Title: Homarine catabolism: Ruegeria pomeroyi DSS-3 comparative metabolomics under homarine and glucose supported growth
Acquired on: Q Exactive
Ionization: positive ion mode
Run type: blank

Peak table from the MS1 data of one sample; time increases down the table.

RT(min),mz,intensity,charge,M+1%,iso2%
11.18,355.0736,1.9e4,-,-,-
11.18,123.8874,1.6e4,-,-,-
11.19,102.0554,9.4e4,-,-,-
11.19,138.9689,3.8e4,-,-,-
11.19,315.1275,3.2e4,-,-,-
11.19,112.0397,2.7e4,-,-,-
11.19,133.0762,2.2e4,-,-,-
11.19,315.3006,2.1e4,-,-,-
11.19,154.1226,1.7e4,-,-,-
11.19,256.2271,1.6e4,-,-,-
11.21,141.0471,6.1e4,-,-,-
11.21,474.9969,5.6e4,-,-,-
11.22,107.0608,4.0e4,-,-,-
11.22,136.9709,3.0e4,-,-,-
11.22,66.0346,2.6e4,-,-,-
11.22,564.1435,1.8e4,-,-,-
11.22,420.3320,1.6e4,-,-,-
11.24,125.0380,5.4e4,-,-,-
11.24,530.9921,3.3e4,-,-,-
11.24,412.9932,2.2e4,-,-,-
11.24,339.2641,1.7e4,-,-,-
11.24,384.3584,1.6e4,-,-,-
11.24,85.0405,1.6e4,-,-,-
11.24,705.1041,1.6e4,-,-,-
11.26,453.0151,1.7e5,1,24,-
11.26,397.0194,1.0e5,-,-,-
11.26,120.0658,5.6e4,-,-,-
11.26,132.0769,5.5e4,-,-,-
11.26,182.1308,3.0e4,-,-,-
11.26,416.0511,1.8e4,-,-,-
11.26,468.9888,1.8e4,-,-,-
11.26,172.0968,1.7e4,-,-,-
11.26,308.0910,1.5e4,-,-,-
11.27,141.0004,6.9e4,-,-,-
11.27,138.0914,6.7e4,-,-,-
11.27,352.0586,6.7e4,-,-,-
11.27,391.0113,3.1e4,-,-,-
11.27,173.0922,2.7e4,-,-,-
11.27,137.0821,2.2e4,-,-,-
11.27,111.0669,2.0e4,-,-,-
11.27,121.0763,1.6e4,-,-,-
11.27,72.0451,1.5e4,-,-,-
11.29,509.0104,4.4e4,-,-,-
11.29,258.1101,4.3e4,-,-,-
11.29,144.1384,1.8e4,-,-,-
11.30,60.0674,3.1e4,-,-,-
11.30,300.8849,1.7e4,-,-,-
11.30,224.1000,1.5e4,-,-,-
11.32,90.0919,6.0e4,-,-,-
11.32,664.1156,1.5e4,-,-,-
11.34,348.0703,1.6e4,-,-,-
11.35,239.0638,3.6e4,-,-,-
11.35,193.0948,2.8e4,-,-,-
11.35,416.8470,2.2e4,-,-,-
11.37,217.0820,7.6e4,-,-,-
11.37,316.1883,7.5e4,-,-,-
11.37,209.1537,1.5e4,-,-,-
11.37,162.9845,1.4e4,-,-,-
11.38,261.1210,9.1e4,-,-,-
11.38,140.0374,4.4e4,-,-,-
11.38,274.9317,2.5e4,-,-,-
11.40,190.0711,4.0e4,-,-,-
11.40,552.8707,1.9e4,-,-,-
11.40,82.9455,1.6e4,-,-,-
11.40,368.8829,1.5e4,-,-,-
11.41,226.1802,2.9e4,-,-,-
11.41,430.8863,1.6e4,-,-,-
11.43,212.0530,7.7e4,-,-,-
11.43,278.9950,4.4e4,-,-,-
11.43,474.8937,3.3e4,-,-,-
11.43,122.0270,2.9e4,-,-,-
11.43,139.0502,2.0e4,-,-,-
11.43,99.0921,1.6e4,-,-,-
11.43,556.8425,1.6e4,-,-,-
11.43,188.0319,1.4e4,-,-,-
11.45,105.0427,1.6e5,-,-,-
11.46,148.1121,2.0e4,-,-,-
11.46,140.0568,1.8e4,-,-,-
11.48,396.9160,3.4e4,-,-,-
11.48,317.1918,1.7e4,-,-,-
11.50,352.9091,3.9e4,-,-,-
11.50,469.9382,2.4e4,-,-,-
11.50,360.1500,2.0e4,-,-,-
11.50,452.8806,1.6e4,-,-,-
11.51,198.1280,1.5e4,-,-,-
11.51,157.0738,1.5e4,-,-,-
11.53,233.1126,3.4e4,-,-,-
11.54,250.1778,3.3e4,-,-,-
11.54,181.0115,2.1e4,-,-,-
11.54,401.8869,1.5e4,-,-,-
11.56,106.0866,1.3e5,-,-,-
11.56,478.8651,3.0e4,-,-,-
11.57,176.1394,5.0e4,-,-,-
11.57,416.8615,1.6e4,-,-,-
11.59,365.1055,9.6e4,-,-,-
11.59,147.0917,5.7e4,-,-,-
11.59,249.0159,2.5e4,-,-,-
11.59,211.0566,2.3e4,-,-,-
11.59,191.1108,2.3e4,-,-,-
11.59,185.1281,1.6e4,-,-,-
11.59,137.1074,1.5e4,-,-,-
11.59,61.0679,1.5e4,-,-,-
11.61,365.9770,2.7e4,-,-,-
11.61,256.1656,1.9e4,-,-,-
11.61,176.0919,1.7e4,-,-,-
11.62,339.0649,8.3e4,1,19,-
11.62,480.1135,1.9e4,-,-,-
11.62,524.0782,1.8e4,-,-,-
11.62,332.1621,1.8e4,-,-,-
11.62,229.9802,1.7e4,-,-,-
11.62,382.8767,1.6e4,-,-,-
11.62,82.0658,1.5e4,-,-,-
11.64,268.0604,5.1e4,-,-,-
11.64,248.0197,3.0e4,-,-,-
11.64,186.0164,2.8e4,-,-,-
11.64,131.0340,2.7e4,-,-,-
11.64,443.9670,1.8e4,-,-,-
11.64,189.0870,1.6e4,-,-,-
11.64,174.9982,1.6e4,-,-,-
11.64,234.1335,1.5e4,-,-,-
11.65,361.0592,1.2e5,1,17,-
11.65,339.0775,8.8e4,-,-,-
11.65,214.0063,8.8e4,-,-,-
11.65,317.0831,8.0e4,1,24,23
11.65,149.0577,5.7e4,-,-,-
11.65,333.0605,5.2e4,-,-,-
11.65,383.0414,5.1e4,-,-,-
11.65,85.0290,3.7e4,-,-,-
11.65,161.1285,3.1e4,-,-,-
11.65,317.0951,3.0e4,-,-,-
11.65,233.0510,2.7e4,-,-,-
11.65,295.1135,2.7e4,-,-,-
11.65,387.9715,2.0e4,-,-,-
11.65,140.1070,1.8e4,-,-,-
11.65,108.0576,1.7e4,-,-,-
11.65,150.0914,1.6e4,-,-,-
11.65,502.0961,1.5e4,-,-,-
11.65,270.1482,1.5e4,-,-,-
11.67,207.9984,7.4e4,-,-,-
11.67,227.0339,5.2e4,-,-,-
11.67,252.0831,4.7e4,-,-,-
11.67,233.0383,4.1e4,-,-,-
11.67,355.0423,3.6e4,-,-,-
11.67,60.0673,3.2e4,-,-,-
11.67,403.1120,2.6e4,-,-,-
11.67,208.1697,2.4e4,-,-,-
11.67,361.0472,2.3e4,-,-,-
11.67,456.8827,2.2e4,-,-,-
11.67,198.1279,2.1e4,-,-,-
11.67,253.9988,2.1e4,-,-,-
11.67,339.2642,1.8e4,-,-,-
11.67,366.1089,1.6e4,-,-,-
11.67,148.0967,1.6e4,-,-,-
11.67,226.7721,1.5e4,-,-,-
11.68,175.1078,2.9e4,-,-,-
11.68,270.0017,2.7e4,-,-,-
11.68,150.0138,2.4e4,-,-,-
11.68,547.9404,2.0e4,-,-,-
11.68,156.1384,1.8e4,-,-,-
11.68,150.1027,1.5e4,-,-,-
11.68,172.0605,1.5e4,-,-,-
11.68,119.0836,1.5e4,-,-,-
11.70,216.0632,2.3e4,-,-,-
11.70,129.1024,1.7e4,-,-,-
11.71,502.2168,3.9e4,-,-,-
11.71,84.0580,3.0e4,-,-,-
11.71,153.0738,3.0e4,-,-,-
11.71,219.0975,2.6e4,-,-,-
11.71,171.0843,2.2e4,-,-,-
11.71,540.1637,1.9e4,-,-,-
11.71,144.1020,1.6e4,-,-,-
11.71,355.3682,1.5e4,-,-,-
11.73,87.0923,1.5e4,-,-,-
11.74,546.1813,4.9e4,-,-,-
11.74,317.1918,1.7e4,-,-,-
11.76,524.1859,2.6e4,-,-,-
11.76,166.0864,1.6e4,-,-,-
11.78,188.1282,2.1e4,-,-,-
11.78,86.0970,1.6e4,-,-,-
11.81,128.0708,1.8e4,-,-,-
11.81,374.1365,1.5e4,-,-,-
11.82,399.1275,1.0e5,-,-,-
11.82,132.1020,2.8e4,-,-,-
11.82,245.0785,1.5e4,-,-,-
11.82,144.0656,1.4e4,-,-,-
11.84,435.1043,3.2e4,-,-,-
11.84,242.2228,2.4e4,-,-,-
11.84,415.1017,1.8e4,-,-,-
11.84,186.1854,1.6e4,-,-,-
11.84,126.0915,1.6e4,-,-,-
11.84,400.2215,1.5e4,-,-,-
11.85,100.0761,1.2e5,-,-,-
11.85,186.1069,4.0e4,-,-,-
11.85,744.1299,3.8e4,-,-,-
11.85,106.0529,3.0e4,-,-,-
11.85,434.1374,3.0e4,-,-,-
11.85,455.1232,2.9e4,-,-,-
11.85,302.0195,2.3e4,-,-,-
11.85,370.1834,1.9e4,-,-,-
11.85,73.0476,1.9e4,-,-,-
11.85,433.1030,1.8e4,-,-,-
11.85,111.0395,1.7e4,-,-,-
11.87,337.1531,1.2e5,-,-,-
11.87,731.3027,1.1e5,-,-,-
11.87,588.2340,9.0e4,-,-,-
11.87,102.0456,8.4e4,-,-,-
11.87,133.0590,8.4e4,-,-,-
11.87,392.1162,6.8e4,-,-,-
11.87,89.0424,6.7e4,-,-,-
11.87,374.1946,5.0e4,-,-,-
11.87,169.0802,4.4e4,-,-,-
11.87,140.0373,4.1e4,-,-,-
11.87,722.1480,3.8e4,-,-,-
11.87,301.1321,3.5e4,-,-,-
11.87,700.1653,2.8e4,-,-,-
11.87,204.1175,2.7e4,-,-,-
11.87,726.3459,2.0e4,-,-,-
11.87,270.1180,1.6e4,-,-,-
11.87,319.1424,1.6e4,-,-,-
11.87,243.2068,1.5e4,-,-,-
11.89,367.9914,1.0e5,1,11,-
11.89,151.0697,9.1e4,-,-,-
11.89,355.1637,6.2e4,-,-,-
11.89,375.1390,4.6e4,-,-,-
11.89,730.2980,2.6e4,-,-,-
11.89,461.1278,2.6e4,-,-,-
11.89,563.9386,2.4e4,-,-,-
11.89,120.0559,1.8e4,-,-,-
11.89,336.1498,1.8e4,-,-,-
11.89,495.1157,1.8e4,-,-,-
11.89,360.3235,1.6e4,-,-,-
11.90,344.0139,4.2e4,-,-,-
11.90,389.9730,4.0e4,-,-,-
11.90,395.1172,3.5e4,-,-,-
11.92,363.0357,8.4e4,-,-,-
11.92,76.0400,5.8e4,-,-,-
11.92,398.1244,1.5e4,-,-,-
11.92,209.1537,1.4e4,-,-,-
11.93,140.0372,3.0e4,-,-,-
11.95,541.9568,1.8e4,-,-,-
11.95,211.0407,1.6e4,-,-,-
11.96,179.1260,1.9e4,-,-,-
11.98,142.0498,2.5e4,-,-,-
12.00,210.0373,1.6e5,-,-,-
12.00,188.0554,8.6e4,-,-,-
12.00,160.0605,6.2e4,-,-,-
12.00,114.0553,3.9e4,-,-,-
12.00,205.0820,2.2e4,-,-,-
12.00,88.0399,1.9e4,-,-,-
12.01,232.0193,2.2e4,-,-,-
12.01,226.0111,1.9e4,-,-,-
12.01,469.9383,1.7e4,-,-,-
12.03,134.0449,1.3e5,-,-,-
12.03,178.0087,4.3e4,-,-,-
12.04,294.8771,2.2e4,-,-,-
12.08,137.9838,4.6e4,-,-,-
12.08,416.8470,2.5e4,-,-,-
12.09,275.9279,1.7e4,-,-,-
12.09,316.9539,1.5e4,-,-,-
12.11,141.0004,5.2e4,-,-,-
12.11,396.9161,3.0e4,-,-,-
12.12,84.0643,1.4e5,-,-,-
12.12,294.9724,3.1e4,-,-,-
12.12,401.8871,2.1e4,-,-,-
12.14,137.9838,4.4e4,-,-,-
12.14,353.9055,1.7e4,-,-,-
12.16,141.1135,9.9e4,-,-,-
12.16,338.8700,1.7e4,-,-,-
12.17,159.0765,1.4e5,-,-,-
12.17,276.1191,1.1e5,1,13,-
12.17,95.0245,1.0e5,-,-,-
12.17,198.0850,7.8e4,-,-,-
12.17,356.8804,5.7e4,-,-,-
12.17,278.9950,5.3e4,-,-,-
12.17,140.0373,3.5e4,-,-,-
12.17,399.8910,3.2e4,-,-,-
12.17,478.8650,2.8e4,-,-,-
12.17,93.0408,2.6e4,-,-,-
12.17,65.0199,2.0e4,-,-,-
12.17,198.0374,1.6e4,-,-,-
12.17,149.0598,1.6e4,-,-,-
12.17,316.2845,1.5e4,-,-,-
12.17,154.0863,1.5e4,-,-,-
12.19,400.8876,5.9e4,-,-,-
12.19,552.8706,1.6e4,-,-,-
12.21,298.1009,2.6e4,-,-,-
12.21,84.9118,2.1e4,-,-,-
12.22,139.0503,1.9e4,-,-,-
12.24,86.0606,1.1e5,-,-,-
12.27,243.0591,5.8e4,-,-,-
12.29,189.0049,1.3e5,-,-,-
12.29,202.0325,2.8e4,-,-,-
12.29,204.9788,2.3e4,-,-,-
12.29,208.0495,2.1e4,-,-,-
12.31,60.0582,1.5e5,-,-,-
12.31,227.0814,6.6e4,-,-,-
12.31,311.0566,5.7e4,-,-,-
12.31,182.9969,4.5e4,-,-,-
12.31,333.0385,3.5e4,-,-,-
12.31,265.0410,3.2e4,-,-,-
12.31,330.0886,3.0e4,-,-,-
12.31,162.9978,2.8e4,-,-,-
12.31,346.0662,2.0e4,-,-,-
12.31,382.0021,1.9e4,-,-,-
12.31,360.0201,1.7e4,-,-,-
12.31,264.0069,1.6e4,-,-,-
12.32,226.0474,5.0e4,-,-,-
12.32,134.0813,4.7e4,-,-,-
12.32,248.0295,1.6e4,-,-,-
12.34,228.9974,2.7e4,-,-,-
12.34,224.0145,1.8e4,-,-,-
12.37,258.0211,2.5e4,-,-,-
12.37,157.1700,1.4e4,-,-,-
12.39,195.0127,8.7e4,-,-,-
12.39,190.0571,3.7e4,-,-,-
12.39,238.9765,3.7e4,-,-,-
12.39,214.0573,2.1e4,-,-,-
12.40,127.0253,9.5e4,-,-,-
12.40,232.9684,3.4e4,-,-,-
12.40,277.0531,2.5e4,-,-,-
12.40,215.9883,1.7e4,-,-,-
12.42,172.0244,2.9e4,-,-,-
12.42,293.0305,2.0e4,-,-,-
12.42,258.0085,1.7e4,-,-,-
12.42,254.9505,1.5e4,-,-,-
12.44,125.0380,6.3e4,-,-,-
12.49,60.0582,1.5e5,-,-,-
12.49,278.9031,1.0e5,-,-,-
12.49,190.9928,2.9e4,-,-,-
12.49,279.9027,1.8e4,-,-,-
12.52,138.0913,6.4e4,-,-,-
12.52,358.8766,1.8e4,-,-,-
12.54,277.1395,2.2e4,-,-,-
12.54,108.0577,1.6e4,-,-,-
12.55,353.9053,1.4e4,-,-,-
12.57,259.1475,1.8e4,-,-,-
12.60,138.0913,5.7e4,-,-,-
12.60,141.0004,5.6e4,-,-,-
12.62,60.0582,1.6e5,-,-,-
12.65,105.0451,3.1e4,-,-,-
12.67,106.0866,9.8e4,-,-,-
12.67,108.0574,1.5e4,-,-,-
12.68,731.3028,6.7e4,-,-,-
12.68,434.1373,5.9e4,-,-,-
12.68,417.1255,3.9e4,-,-,-
12.68,588.2338,3.5e4,-,-,-
12.68,398.1244,2.2e4,-,-,-
12.68,375.1390,1.9e4,-,-,-
12.70,60.0582,1.6e5,-,-,-
12.70,393.1197,1.4e5,-,-,-
12.70,461.1284,8.9e4,-,-,-
12.70,418.1595,5.7e4,1,17,-
12.70,433.1031,2.8e4,-,-,-
12.70,730.2979,2.4e4,-,-,-
12.70,392.1162,2.1e4,-,-,-
12.71,371.1869,8.0e4,-,-,-
12.71,477.1041,3.0e4,-,-,-
12.71,726.3461,2.7e4,-,-,-
12.71,435.1045,2.3e4,-,-,-
12.71,139.0503,2.1e4,-,-,-
12.71,106.0527,2.0e4,-,-,-
12.73,399.1277,1.1e5,-,-,-
12.73,483.1103,3.8e4,-,-,-
12.75,545.1102,1.5e4,-,-,-
12.78,286.2488,2.1e4,-,-,-
12.80,106.0526,2.0e4,-,-,-
12.83,115.1233,4.5e4,-,-,-
12.88,224.0998,1.5e4,-,-,-
12.94,106.0529,2.4e4,-,-,-
12.96,259.9505,1.9e4,-,-,-
12.97,300.8849,4.6e4,-,-,-
12.97,178.9927,3.9e4,-,-,-
12.99,218.9364,6.8e4,-,-,-
12.99,150.0914,1.6e4,-,-,-
12.99,484.1166,1.5e4,-,-,-
13.02,301.9773,1.6e4,-,-,-
13.04,93.0453,2.5e4,-,-,-
13.04,353.9051,1.7e4,-,-,-
13.06,234.9106,1.5e4,-,-,-
13.06,107.9672,1.5e4,-,-,-
13.07,84.0643,1.6e5,-,-,-
13.07,138.0913,6.1e4,1,12,-
13.07,300.9768,6.1e4,-,-,-
13.11,141.0004,5.6e4,-,-,-
13.11,127.0728,3.4e4,-,-,-
13.12,60.0582,1.6e5,-,-,-
13.12,478.8649,1.7e4,-,-,-
13.12,108.0574,1.5e4,-,-,-
13.14,112.0621,3.9e4,-,-,-
13.14,166.1227,1.6e4,-,-,-
13.16,298.9091,4.3e4,-,-,-
13.16,240.9183,3.5e4,-,-,-
13.16,275.9279,2.7e4,-,-,-
13.16,294.8770,2.4e4,-,-,-
13.16,322.9101,2.0e4,-,-,-
13.16,86.0970,1.5e4,-,-,-
13.17,95.0245,1.0e5,-,-,-
13.17,252.0455,2.7e4,-,-,-
13.17,277.0979,2.5e4,-,-,-
13.17,378.8623,2.2e4,-,-,-
